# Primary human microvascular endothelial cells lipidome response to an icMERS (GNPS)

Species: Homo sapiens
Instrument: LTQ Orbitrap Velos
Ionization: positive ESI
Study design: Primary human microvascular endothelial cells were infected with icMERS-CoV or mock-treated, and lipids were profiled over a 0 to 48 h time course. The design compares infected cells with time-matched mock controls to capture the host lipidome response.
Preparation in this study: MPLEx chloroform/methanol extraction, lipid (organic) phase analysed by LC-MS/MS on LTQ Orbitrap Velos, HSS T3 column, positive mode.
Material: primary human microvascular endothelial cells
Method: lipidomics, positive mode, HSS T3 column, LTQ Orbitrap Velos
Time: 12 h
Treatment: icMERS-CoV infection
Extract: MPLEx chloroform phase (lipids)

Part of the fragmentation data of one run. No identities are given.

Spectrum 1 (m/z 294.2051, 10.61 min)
"mz","norm. int."
"161.0958","15"
"165.0549","4"
"175.1113","3"
"203.1062","41"
"221.1167","100"
"276.2301","2"
"277.1799","2"
"294.2016","2"

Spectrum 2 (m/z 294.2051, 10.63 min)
"mz","norm. int."
"221.1020","80"
"276.2054","12"
"277.1457","100"

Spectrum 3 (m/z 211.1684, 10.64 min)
"mz","norm. int."
"95.0851","12"
"97.1007","5"
"109.0644","3"
"109.1008","15"
"123.0801","14"
"123.1165","8"
"127.0751","9"
"137.0958","4"
"141.0908","12"
"151.1115","2"
"155.1064","3"
"165.1635","19"
"193.1583","2"
"211.1689","100"

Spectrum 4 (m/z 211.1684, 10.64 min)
"mz","norm. int."
"83.1031","9"
"95.0737","8"
"97.1225","12"
"109.1079","19"
"111.0920","5"
"123.0845","24"
"127.0590","12"
"137.0523","9"
"141.0617","26"
"151.1347","5"
"155.0758","11"
"165.1724","100"
"175.1488","5"
"193.1055","25"

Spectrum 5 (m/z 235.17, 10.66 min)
"mz","norm. int."
"97.1094","30"
"111.0862","13"
"113.0691","15"
"135.0714","34"
"137.1223","15"
"149.0736","12"
"151.0701","43"
"165.0610","74"
"175.1118","20"
"179.0815","49"
"189.1010","13"
"193.1400","24"
"207.1604","22"
"217.1453","100"

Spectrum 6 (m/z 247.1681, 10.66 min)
"mz","norm. int."
"125.0958","5"
"135.0802","9"
"149.0594","19"
"149.0958","8"
"163.0750","9"
"163.1115","11"
"173.0958","8"
"175.1115","5"
"177.0906","48"
"191.1062","26"
"201.1270","12"
"203.1425","6"
"229.1582","20"
"247.1686","100"

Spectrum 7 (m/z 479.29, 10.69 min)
"mz","norm. int."
"227.1268","5"
"228.1737","3"
"367.3427","6"
"391.2404","3"
"392.2590","100"
"419.3997","5"
"421.3772","6"
"433.3666","2"
"434.3563","2"
"443.4198","3"
"460.3441","4"
"461.3273","20"
"462.3187","7"
"470.2088","3"

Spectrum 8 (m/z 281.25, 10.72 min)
"mz","norm. int."
"109.0902","5"
"123.1098","11"
"149.1454","6"
"151.1209","6"
"197.2011","6"
"205.1368","11"
"206.0857","12"
"207.0787","34"
"221.2515","5"
"223.1823","14"
"225.1361","7"
"235.1747","7"
"245.1820","31"
"263.1936","100"

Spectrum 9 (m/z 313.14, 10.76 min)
"mz","norm. int."
"91.0809","28"
"135.0522","53"
"149.0429","36"
"183.1444","9"
"191.1312","70"
"205.0607","100"
"213.1795","12"
"239.0001","20"
"257.1061","52"
"267.2657","10"
"277.2424","15"
"284.3148","17"
"285.2337","15"
"295.2268","64"

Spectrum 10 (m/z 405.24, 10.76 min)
"mz","norm. int."
"135.0663","5"
"155.1175","3"
"169.1331","10"
"170.1410","35"
"219.1241","4"
"220.1078","3"
"237.1341","2"
"291.1934","39"
"303.1805","100"
"321.1910","12"
"375.2504","67"

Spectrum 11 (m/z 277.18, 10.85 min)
"mz","norm. int."
"137.0705","7"
"149.0755","22"
"151.0874","12"
"155.1136","56"
"165.1100","33"
"193.1464","11"
"203.1228","11"
"207.1589","8"
"219.1756","27"
"221.1078","93"
"231.2668","11"
"233.2268","30"
"249.2231","9"
"259.2150","100"

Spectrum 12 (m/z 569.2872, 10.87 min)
"mz","norm. int."
"135.1006","25"
"173.1164","4"
"265.1572","16"
"283.2487","6"
"285.1544","46"
"325.2009","48"
"327.2051","24"
"457.3982","5"
"486.3659","6"
"497.1804","11"
"551.4873","7"
"552.4870","5"
"560.2613","100"
"561.0472","24"

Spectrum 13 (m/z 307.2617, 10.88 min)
"mz","norm. int."
"207.1051","61"
"221.1140","6"
"224.2137","30"
"225.1789","8"
"250.2354","7"
"252.1872","17"
"253.1397","13"
"263.2327","9"
"272.1595","15"
"276.2346","11"
"277.2963","6"
"280.3104","8"
"290.2235","100"
"291.2188","99"

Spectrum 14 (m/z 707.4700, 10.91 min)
"mz","norm. int."
"647.5098","92"
"677.2855","2"
"690.4861","100"
"691.5255","13"
"699.2092","4"

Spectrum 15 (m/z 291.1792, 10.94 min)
"mz","norm. int."
"133.1151","5"
"149.0602","12"
"151.0795","33"
"169.1407","28"
"179.0301","21"
"207.0844","7"
"221.2169","15"
"229.1822","5"
"233.2153","5"
"235.0671","78"
"245.1961","8"
"255.2826","7"
"273.1794","100"
"274.0572","7"

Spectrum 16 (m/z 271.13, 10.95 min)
"mz","norm. int."
"89.0879","34"
"121.1168","14"
"133.0784","34"
"165.1208","100"
"177.0935","37"
"183.1697","21"
"209.1629","57"
"215.0805","16"
"225.1775","16"
"227.1456","22"
"229.2834","10"
"235.2968","16"
"243.2978","12"
"253.2412","72"

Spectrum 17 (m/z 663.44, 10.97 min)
"mz","norm. int."
"551.3098","4"
"603.4645","65"
"607.4495","20"
"646.4573","100"
"647.1558","4"
"655.1238","3"

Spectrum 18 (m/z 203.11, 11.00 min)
"mz","norm. int."
"133.0646","1"
"133.1010","1"
"135.0802","3"
"147.0802","1"
"147.1169","1"
"161.0959","37"
"175.0752","2"
"175.1114","11"
"203.1063","100"

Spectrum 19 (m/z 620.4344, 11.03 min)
"mz","norm. int."
"121.0644","24"
"131.0699","7"
"133.0855","100"
"147.0801","15"
"149.0957","5"
"165.0906","33"
"177.1116","28"
"191.1061","6"
"209.1166","13"
"233.1893","49"
"259.2048","8"
"277.2155","95"
"321.2418","11"
"491.2838","6"

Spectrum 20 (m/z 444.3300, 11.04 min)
"mz","norm. int."
"121.0643","38"
"133.0855","57"
"147.0800","7"
"165.0905","52"
"177.1116","12"
"209.1165","25"
"227.1271","8"
"233.1893","19"
"271.1531","7"
"277.2155","30"
"315.1792","100"
"321.2415","3"
"427.3037","11"

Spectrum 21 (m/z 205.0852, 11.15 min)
"mz","norm. int."
"107.0764","3"
"109.1320","7"
"135.1413","19"
"147.1285","6"
"149.0760","100"
"163.1864","11"
"177.2304","6"
"187.2070","5"

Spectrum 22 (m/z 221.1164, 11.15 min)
"mz","norm. int."
"133.0644","1"
"137.0593","2"
"147.0801","3"
"151.0750","3"
"161.0958","3"
"165.0542","43"
"165.0910","3"
"175.1115","3"
"179.1063","30"
"193.1218","4"
"203.1063","3"
"203.1425","3"
"221.1168","100"

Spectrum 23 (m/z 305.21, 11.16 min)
"mz","norm. int."
"121.1009","10"
"123.0800","7"
"123.1165","59"
"127.0750","13"
"137.1322","11"
"147.1166","6"
"149.0593","22"
"155.1428","9"
"165.0906","7"
"165.1270","16"
"177.0904","8"
"183.1375","35"
"287.1998","16"
"305.2100","100"

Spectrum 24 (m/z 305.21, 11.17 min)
"mz","norm. int."
"121.0607","9"
"123.0881","42"
"127.1151","8"
"137.0884","9"
"149.0422","12"
"151.0954","7"
"165.0880","28"
"183.1071","85"
"245.1784","11"
"247.1900","6"
"249.1070","11"
"259.1455","13"
"269.1944","8"
"287.2032","100"

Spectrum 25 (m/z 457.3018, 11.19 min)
"mz","norm. int."
"313.1539","4"
"325.2971","15"
"383.4101","6"
"394.3979","4"
"397.3517","10"
"399.2517","100"
"401.2964","6"
"411.2037","5"
"412.2774","3"
"421.3737","4"
"425.4882","3"
"438.5361","4"
"439.3558","21"
"440.3270","19"

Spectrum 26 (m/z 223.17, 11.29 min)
"mz","norm. int."
"105.0328","1"
"125.0594","1"
"137.0592","1"
"138.0675","1"
"139.0751","5"
"152.0833","2"
"153.0907","6"
"166.0992","1"
"167.1062","3"
"181.1227","1"
"207.0318","1"
"223.1687","100"

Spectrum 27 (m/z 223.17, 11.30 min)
"mz","norm. int."
"109.0905","10"
"125.1583","5"
"139.1023","11"
"147.0721","9"
"149.0676","13"
"153.1673","13"
"165.1161","16"
"166.0920","8"
"167.0784","27"
"177.1587","10"
"187.1920","6"
"195.1115","6"
"205.1216","100"
"207.0296","12"

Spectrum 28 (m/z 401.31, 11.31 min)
"mz","norm. int."
"98.9836","10"
"101.0957","17"
"102.0993","9"
"119.0486","8"
"143.0099","23"
"145.0141","9"
"199.0726","100"
"200.0760","64"
"201.0772","90"
"299.1609","8"
"300.1642","22"
"301.1662","49"
"341.2285","12"
"383.3294","6"

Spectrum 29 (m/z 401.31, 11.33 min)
"mz","norm. int."
"199.0144","6"
"200.0483","4"
"201.0497","6"
"265.1844","2"
"299.1674","11"
"300.1701","24"
"301.1682","55"
"383.2283","13"
"384.2466","100"
"384.8990","2"

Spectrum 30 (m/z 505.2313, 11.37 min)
"mz","norm. int."
"104.9978","3"
"105.0694","100"
"109.8586","3"
"119.0495","7"
"133.0848","3"
"214.0160","3"
"227.2002","24"
"249.2346","4"
"277.1113","3"
"380.1059","3"
"393.2806","18"
"398.9267","3"
"440.0596","3"
"467.3465","15"

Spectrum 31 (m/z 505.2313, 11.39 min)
"mz","norm. int."
"227.1437","47"
"383.1341","22"
"393.1775","56"
"399.1597","23"
"445.2990","16"
"447.3515","34"
"449.3374","20"
"459.3323","22"
"467.3542","46"
"469.4139","17"
"486.4302","24"
"487.3031","100"
"488.3729","35"
"496.8638","18"

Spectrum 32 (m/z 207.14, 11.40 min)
"mz","norm. int."
"57.0208","7"
"71.0497","3"
"133.1220","11"
"135.1546","13"
"137.1353","59"
"147.0791","13"
"149.1189","28"
"150.1875","4"
"163.1688","19"
"165.1544","19"
"175.2221","2"
"189.1752","100"
"190.0423","3"

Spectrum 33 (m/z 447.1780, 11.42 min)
"mz","norm. int."
"179.1301","10"
"181.2102","10"
"219.0807","27"
"233.0804","22"
"249.0779","10"
"251.0988","20"
"279.0970","13"
"289.1204","14"
"341.1672","100"
"355.1347","21"
"429.3394","32"
"430.3341","31"
"438.2448","35"
"438.8925","10"

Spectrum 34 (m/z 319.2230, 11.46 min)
"mz","norm. int."
"137.1349","5"
"149.1203","5"
"191.1556","2"
"197.1402","18"
"207.1253","5"
"217.1902","3"
"221.1617","33"
"249.1684","100"
"249.8282","3"
"261.2080","4"
"263.1497","19"
"273.2357","4"
"291.3579","5"
"301.2473","31"

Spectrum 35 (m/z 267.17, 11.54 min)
"mz","norm. int."
"99.0121","8"
"155.0244","20"
"209.1906","6"
"211.0793","100"
"231.1761","6"
"249.2097","16"

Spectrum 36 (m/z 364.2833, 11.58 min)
"mz","norm. int."
"149.1206","7"
"209.1323","8"
"280.2663","7"
"290.2328","9"
"303.3579","8"
"304.3256","15"
"307.2417","9"
"308.3510","12"
"318.1831","13"
"319.3471","25"
"329.2750","7"
"332.2686","20"
"346.3679","100"
"347.2666","75"

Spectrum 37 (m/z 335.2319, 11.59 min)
"mz","norm. int."
"89.0438","9"
"123.0819","9"
"133.1229","12"
"177.1516","15"
"195.1004","60"
"217.2136","9"
"229.1839","22"
"233.1424","9"
"265.2042","36"
"275.2052","9"
"299.3240","12"
"303.2237","25"
"317.2242","100"
"318.2595","12"

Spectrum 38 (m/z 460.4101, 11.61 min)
"mz","norm. int."
"140.1295","13"
"227.1960","2"
"321.3069","31"
"347.3932","9"
"348.3218","100"
"349.3888","3"
"442.3846","4"
"443.2938","6"

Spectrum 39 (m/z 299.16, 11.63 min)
"mz","norm. int."
"135.0536","7"
"177.1407","6"
"193.0893","4"
"197.2006","4"
"199.0659","100"
"225.1449","8"
"239.2354","5"
"243.0906","11"
"253.1047","6"
"257.2205","4"
"263.2287","8"
"271.2457","13"
"281.2072","36"
"282.3112","13"

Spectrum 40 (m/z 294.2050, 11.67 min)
"mz","norm. int."
"221.1187","87"
"275.4530","2"
"276.5603","12"
"277.1805","100"

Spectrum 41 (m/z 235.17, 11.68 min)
"mz","norm. int."
"83.0909","17"
"97.0961","47"
"111.0924","12"
"137.1623","18"
"149.1750","15"
"151.0903","49"
"161.1001","17"
"165.0849","92"
"175.1822","14"
"179.0952","58"
"189.1896","15"
"193.1176","31"
"207.1474","24"
"217.1277","100"

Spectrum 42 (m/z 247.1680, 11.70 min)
"mz","norm. int."
"125.0957","4"
"135.0801","4"
"149.0594","6"
"149.0958","4"
"163.0750","4"
"163.1115","6"
"173.0956","4"
"175.1113","2"
"177.0905","29"
"191.1062","18"
"201.1270","7"
"203.1425","4"
"229.1581","14"
"247.1686","100"

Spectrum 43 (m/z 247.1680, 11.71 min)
"mz","norm. int."
"107.0752","18"
"124.1535","6"
"125.1038","9"
"135.1591","7"
"149.1427","12"
"175.1614","8"
"177.1318","72"
"189.1040","8"
"191.1188","93"
"201.1427","8"
"203.1900","10"
"205.1286","6"
"219.2274","9"
"229.1687","100"

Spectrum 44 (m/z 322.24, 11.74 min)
"mz","norm. int."
"123.1523","8"
"220.1918","12"
"234.2721","7"
"238.2288","7"
"262.2768","6"
"263.2788","7"
"264.2883","6"
"266.2307","9"
"280.3119","7"
"287.2260","8"
"294.2508","8"
"303.3591","18"
"304.2895","100"
"305.2487","41"

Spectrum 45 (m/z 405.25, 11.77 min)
"mz","norm. int."
"169.1332","8"
"170.1411","31"
"219.1238","3"
"291.1938","13"
"303.1808","100"
"321.1914","9"
"375.2506","60"

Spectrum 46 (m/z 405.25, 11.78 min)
"mz","norm. int."
"169.2175","3"
"170.1740","10"
"303.2347","100"
"375.2939","83"
"387.3469","5"

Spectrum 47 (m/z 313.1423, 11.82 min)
"mz","norm. int."
"91.0811","29"
"135.0892","65"
"149.0495","44"
"183.1448","10"
"184.1064","8"
"191.1329","88"
"205.0611","100"
"239.1259","19"
"257.1855","18"
"267.3188","10"
"277.2365","12"
"284.3059","44"
"285.2967","26"
"295.2210","65"

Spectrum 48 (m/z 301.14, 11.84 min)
"mz","norm. int."
"135.1768","13"
"149.1517","15"
"187.1508","28"
"201.1401","22"
"203.1865","11"
"217.1489","18"
"231.2365","14"
"241.2816","12"
"243.1447","16"
"245.1011","28"
"255.2412","25"
"259.2452","11"
"273.1918","21"
"283.2083","100"

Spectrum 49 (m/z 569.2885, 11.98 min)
"mz","norm. int."
"135.0156","36"
"173.1652","7"
"265.0790","20"
"283.1180","9"
"285.1333","65"
"325.1336","64"
"327.1749","30"
"457.2679","7"
"486.3061","8"
"497.1443","11"
"551.3904","10"
"552.3066","8"
"560.2737","100"
"560.9989","29"

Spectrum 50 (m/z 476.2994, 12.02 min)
"mz","norm. int."
"173.0583","4"
"191.1207","100"
"235.1387","5"
"253.1774","2"
"309.2284","16"
"385.3293","2"
"403.1597","4"
"420.2321","2"
"441.1744","4"
"459.2031","84"

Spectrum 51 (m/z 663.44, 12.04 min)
"mz","norm. int."
"551.4536","3"
"603.4127","66"
"607.3807","22"
"646.3416","100"
"647.0117","3"
"654.9158","3"
"663.4442","3"

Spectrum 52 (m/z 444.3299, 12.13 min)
"mz","norm. int."
"121.0643","34"
"133.0856","52"
"147.0800","7"
"165.0906","49"
"177.1115","10"
"209.1166","26"
"227.1272","7"
"233.1892","18"
"271.1530","6"
"277.2155","31"
"315.1792","100"
"321.2422","2"
"427.3038","11"

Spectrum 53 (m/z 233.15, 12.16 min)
"mz","norm. int."
"107.0758","15"
"109.0938","8"
"123.1189","10"
"135.0622","100"
"137.0894","9"
"149.0861","53"
"163.0983","80"
"175.0472","14"
"177.1294","62"
"187.1653","7"
"189.1412","9"
"191.1869","24"
"205.1298","22"
"215.1539","66"

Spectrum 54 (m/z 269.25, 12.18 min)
"mz","norm. int."
"95.1006","8"
"109.1097","32"
"123.1044","31"
"127.1017","33"
"137.1448","22"
"149.1871","7"
"151.1490","8"
"163.1354","13"
"177.1557","10"
"191.1905","12"
"213.1152","7"
"225.1594","7"
"233.2277","100"
"251.2066","59"

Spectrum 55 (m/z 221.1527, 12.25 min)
"mz","norm. int."
"123.1395","10"
"133.0704","16"
"135.0747","8"
"137.1210","10"
"149.1051","20"
"151.1162","25"
"161.1968","7"
"163.1575","20"
"165.0613","100"
"175.1803","9"
"177.1817","13"
"179.1533","15"
"193.2430","12"
"203.1568","90"

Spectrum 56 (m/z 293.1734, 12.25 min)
"mz","norm. int."
"95.0849","1"
"107.0850","1"
"109.1008","14"
"121.0279","4"
"121.1008","2"
"123.1165","2"
"137.0957","2"
"149.0594","45"
"149.1321","1"
"191.1062","2"
"209.1162","2"
"237.1114","4"
"275.1997","1"
"293.1736","100"

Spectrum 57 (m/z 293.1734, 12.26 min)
"mz","norm. int."
"109.0878","94"
"123.1021","8"
"127.1019","67"
"149.0830","56"
"167.1025","12"
"181.1705","5"
"209.1547","7"
"219.1841","8"
"235.2272","7"
"237.1222","49"
"247.2145","9"
"257.2253","14"
"265.3160","6"
"275.2377","100"

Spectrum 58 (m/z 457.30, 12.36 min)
"mz","norm. int."
"239.1125","3"
"267.2135","3"
"313.2266","4"
"325.1454","4"
"341.3421","3"
"383.3259","5"
"397.0968","4"
"399.2018","100"
"401.2488","3"
"411.3333","5"
"425.2772","7"
"439.3277","17"
"440.2586","10"
"448.5130","4"

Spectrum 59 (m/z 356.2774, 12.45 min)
"mz","norm. int."
"227.1326","100"
"233.1306","3"
"234.1264","6"
"300.0980","3"
"310.3189","2"
"320.3894","5"
"338.4209","20"
"339.2656","71"

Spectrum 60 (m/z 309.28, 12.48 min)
"mz","norm. int."
"109.1222","14"
"123.1069","4"
"149.1399","9"
"151.1581","15"
"167.1766","5"
"177.1961","5"
"195.2036","4"
"221.1753","4"
"251.2641","6"
"253.2630","6"
"273.2759","30"
"277.2182","5"
"291.2684","100"
"292.2422","4"

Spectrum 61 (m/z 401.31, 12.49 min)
"mz","norm. int."
"98.9837","10"
"101.0954","20"
"102.0989","10"
"124.9997","6"
"143.0101","23"
"145.0147","10"
"149.0594","6"
"199.0724","93"
"200.0760","72"
"201.0770","100"
"299.1599","13"
"300.1646","26"
"301.1663","52"
"369.1953","7"

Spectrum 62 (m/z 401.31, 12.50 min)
"mz","norm. int."
"199.0399","4"
"200.0637","3"
"201.0325","6"
"299.1725","12"
"300.1790","24"
"301.1634","57"
"383.2218","12"
"384.2707","100"

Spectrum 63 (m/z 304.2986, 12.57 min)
"mz","norm. int."
"91.0537","23"
"212.2368","37"
"233.1507","1"
"234.1541","1"
"244.2054","1"
"256.2633","1"
"286.2162","1"
"304.2991","100"

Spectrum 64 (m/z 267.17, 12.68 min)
"mz","norm. int."
"99.0262","8"
"109.1371","2"
"155.0443","20"
"209.2127","9"
"211.1129","100"
"231.2003","7"
"249.2201","14"

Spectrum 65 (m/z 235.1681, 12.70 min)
"mz","norm. int."
"97.1006","3"
"123.0436","3"
"135.0801","4"
"137.0594","5"
"147.0800","5"
"149.0594","4"
"151.0749","17"
"161.0956","6"
"165.0906","23"
"175.1111","5"
"179.1062","11"
"193.1217","5"
"217.1581","9"
"235.1686","100"

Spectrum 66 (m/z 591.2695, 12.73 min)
"mz","norm. int."
"235.0567","3"
"277.1950","3"
"321.2728","3"
"447.2143","2"
"461.2044","7"
"462.2609","3"
"519.1597","11"
"520.0176","3"
"573.3766","99"
"574.3768","100"
"582.2089","88"
"582.9116","18"

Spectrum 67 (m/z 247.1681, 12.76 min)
"mz","norm. int."
"125.0957","3"
"135.0802","5"
"149.0594","8"
"149.0958","3"
"163.1115","12"
"173.0957","6"
"175.1115","2"
"177.0906","9"
"191.1062","11"
"200.1191","2"
"201.1270","10"
"219.1373","3"
"229.1581","17"
"247.1686","100"

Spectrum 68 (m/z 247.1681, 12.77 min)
"mz","norm. int."
"89.0629","7"
"124.1172","10"
"125.1499","8"
"135.1056","10"
"149.1237","17"
"163.1513","23"
"177.1685","34"
"189.1535","9"
"191.1356","48"
"201.2216","10"
"203.2357","8"
"205.1834","9"
"219.1228","14"
"229.1333","100"

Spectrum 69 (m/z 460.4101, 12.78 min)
"mz","norm. int."
"140.1430","23"
"209.1502","2"
"227.2004","1"
"235.1661","1"
"291.0775","1"
"292.0816","1"
"321.2751","10"
"347.1404","1"
"347.2907","6"
"348.1439","3"
"348.2857","23"
"403.2010","1"
"404.2054","5"
"460.4105","100"

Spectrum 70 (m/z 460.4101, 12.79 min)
"mz","norm. int."
"140.0545","12"
"227.2090","10"
"321.2651","28"
"322.3434","3"
"347.2964","8"
"348.2511","100"
"349.2546","10"
"360.1650","3"
"397.3312","3"
"403.2065","7"
"404.2079","44"
"442.2984","13"
"443.2732","46"
"444.1492","3"

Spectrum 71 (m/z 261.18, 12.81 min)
"mz","norm. int."
"107.1304","11"
"135.1034","13"
"139.0851","10"
"149.1023","25"
"163.1290","13"
"177.2140","30"
"187.1934","12"
"191.1073","88"
"201.2275","8"
"205.2222","19"
"215.1401","13"
"217.1869","12"
"233.2423","8"
"243.1799","100"

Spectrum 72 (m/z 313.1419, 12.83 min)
"mz","norm. int."
"91.0536","100"
"107.0483","10"
"135.0799","61"
"149.0229","75"
"149.0592","38"
"149.0953","5"
"163.0748","4"
"163.1110","14"
"191.1061","79"
"215.1430","4"
"270.2795","7"
"284.2940","28"
"285.2974","27"
"313.1421","10"

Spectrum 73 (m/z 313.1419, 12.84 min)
"mz","norm. int."
"91.0958","26"
"135.0799","17"
"149.0240","26"
"183.1646","3"
"184.0598","3"
"191.1329","23"
"205.0223","100"
"239.0811","15"
"253.2941","3"
"257.1499","3"
"277.2369","3"
"284.3393","8"
"285.3278","6"
"295.2895","14"

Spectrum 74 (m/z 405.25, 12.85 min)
"mz","norm. int."
"155.1176","2"
"169.1333","11"
"170.1411","42"
"219.1360","3"
"291.1937","13"
"303.1808","100"
"321.1913","8"
"375.2507","59"

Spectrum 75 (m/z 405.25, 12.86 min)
"mz","norm. int."
"169.1692","5"
"170.1317","15"
"303.1826","100"
"375.2325","83"
"387.2852","5"

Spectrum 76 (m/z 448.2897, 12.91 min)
"mz","norm. int."
"141.0265","3"
"290.2461","3"
"308.2554","2"
"342.2067","3"
"390.2328","100"
"403.1862","3"
"430.3749","10"
"431.3722","10"
"439.7354","16"
"440.3993","3"
"448.2929","8"

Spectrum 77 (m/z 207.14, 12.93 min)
"mz","norm. int."
"97.1270","4"
"105.1292","3"
"119.0402","3"
"121.1472","9"
"131.1014","7"
"133.1400","7"
"135.1204","13"
"147.1834","9"
"149.1714","32"
"151.1968","50"
"161.1833","12"
"163.1587","18"
"165.2151","25"
"189.1618","100"

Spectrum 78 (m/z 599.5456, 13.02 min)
"mz","norm. int."
"140.0893","5"
"348.3561","5"
"460.4679","59"
"461.4817","3"
"486.5123","11"
"487.4570","100"
"488.4466","6"
"581.4751","4"
"582.4904","6"

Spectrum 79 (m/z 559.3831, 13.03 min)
"mz","norm. int."
"121.0644","48"
"131.0698","4"
"133.0856","100"
"147.0801","24"
"149.0958","9"
"163.1115","4"
"165.0906","50"
"177.1116","21"
"191.1057","5"
"209.1167","13"
"233.1893","82"
"259.2046","5"
"275.2371","3"
"277.2154","93"

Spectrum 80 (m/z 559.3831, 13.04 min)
"mz","norm. int."
"133.0788","13"
"177.0806","15"
"235.1000","12"
"255.1377","9"
"277.2054","57"
"321.1776","25"
"359.1359","8"
"365.3422","8"
"447.2178","100"
"471.2770","26"
"514.3385","7"
"515.3848","24"
"516.4309","44"
"541.2643","13"

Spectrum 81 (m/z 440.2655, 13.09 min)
"mz","norm. int."
"113.1056","2"
"198.9639","4"
"311.1068","11"
"421.4471","2"
"422.6733","21"
"423.3067","100"

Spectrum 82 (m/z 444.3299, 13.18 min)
"mz","norm. int."
"121.0643","37"
"133.0855","56"
"147.0800","6"
"165.0905","51"
"177.1115","10"
"209.1165","25"
"227.1269","7"
"233.1892","17"
"271.1537","6"
"277.2153","31"
"315.1791","100"
"321.2424","2"
"427.3036","10"

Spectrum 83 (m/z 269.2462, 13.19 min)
"mz","norm. int."
"95.0849","27"
"109.1008","100"
"111.1163","29"
"123.1165","97"
"127.1114","37"
"135.1166","22"
"137.1321","56"
"149.1320","42"
"151.1476","25"
"163.1477","41"
"177.1635","23"
"191.1790","52"
"233.2256","39"
"269.2457","47"

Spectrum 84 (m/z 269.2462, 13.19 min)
"mz","norm. int."
"95.1090","8"
"109.1128","38"
"123.1047","37"
"127.1146","42"
"137.1243","27"
"149.1650","6"
"163.1901","15"
"165.1673","7"
"177.1502","10"
"191.1844","12"
"207.2515","6"
"225.2700","6"
"233.2386","100"
"251.1767","31"

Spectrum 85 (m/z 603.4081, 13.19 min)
"mz","norm. int."
"121.0644","44"
"131.0699","6"
"133.0856","98"
"147.0801","25"
"149.0957","10"
"163.1115","5"
"165.0906","39"
"177.1116","19"
"191.1061","6"
"209.1165","11"
"233.1893","83"
"259.2053","6"
"275.2360","4"
"277.2155","100"

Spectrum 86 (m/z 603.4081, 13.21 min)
"mz","norm. int."
"133.0536","15"
"177.1084","20"
"221.1300","9"
"265.2384","14"
"277.2282","49"
"279.1657","12"
"299.1898","13"
"303.2719","9"
"309.1600","12"
"321.2491","54"
"491.2710","100"
"515.4263","36"
"559.4594","34"
"585.4953","9"

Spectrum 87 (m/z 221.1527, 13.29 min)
"mz","norm. int."
"111.1314","2"
"121.0573","2"
"133.1278","9"
"135.1540","8"
"137.0999","5"
"147.1526","7"
"149.1860","4"
"151.1109","9"
"161.1407","5"
"165.0727","34"
"177.2140","6"
"179.1351","12"
"193.1188","4"
"203.1995","100"

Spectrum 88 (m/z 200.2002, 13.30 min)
"mz","norm. int."
"56.9354","8"
"86.1049","3"
"88.1139","45"
"100.1187","8"
"130.1343","7"
"136.1477","2"
"140.0789","39"
"143.0855","8"
"144.0180","5"
"147.0283","5"
"158.1991","5"
"159.0319","64"
"183.2038","100"
"185.1935","4"

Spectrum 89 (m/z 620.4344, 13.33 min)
"mz","norm. int."
"121.0644","20"
"131.0700","7"
"133.0856","100"
"147.0801","15"
"165.0906","31"
"177.1117","27"
"191.1060","6"
"209.1167","13"
"233.1894","49"
"259.2049","8"
"277.2155","94"
"321.2419","10"
"491.2847","7"
"603.4091","6"

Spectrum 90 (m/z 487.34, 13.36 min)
"mz","norm. int."
"121.0641","6"
"133.0855","20"
"140.1435","5"
"165.0904","14"
"177.1117","4"
"209.1169","11"
"227.1282","3"
"233.1895","3"
"271.1530","3"
"277.2155","12"
"315.1792","100"
"321.2412","3"
"402.1255","3"
"427.3039","38"

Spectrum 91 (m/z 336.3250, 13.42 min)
"mz","norm. int."
"95.0850","32"
"97.1007","20"
"109.1008","31"
"111.1164","13"
"114.0909","17"
"121.1007","15"
"123.1165","21"
"135.1166","16"
"149.1319","14"
"161.1320","12"
"175.1478","13"
"301.2881","66"
"319.2985","100"
"336.3247","66"
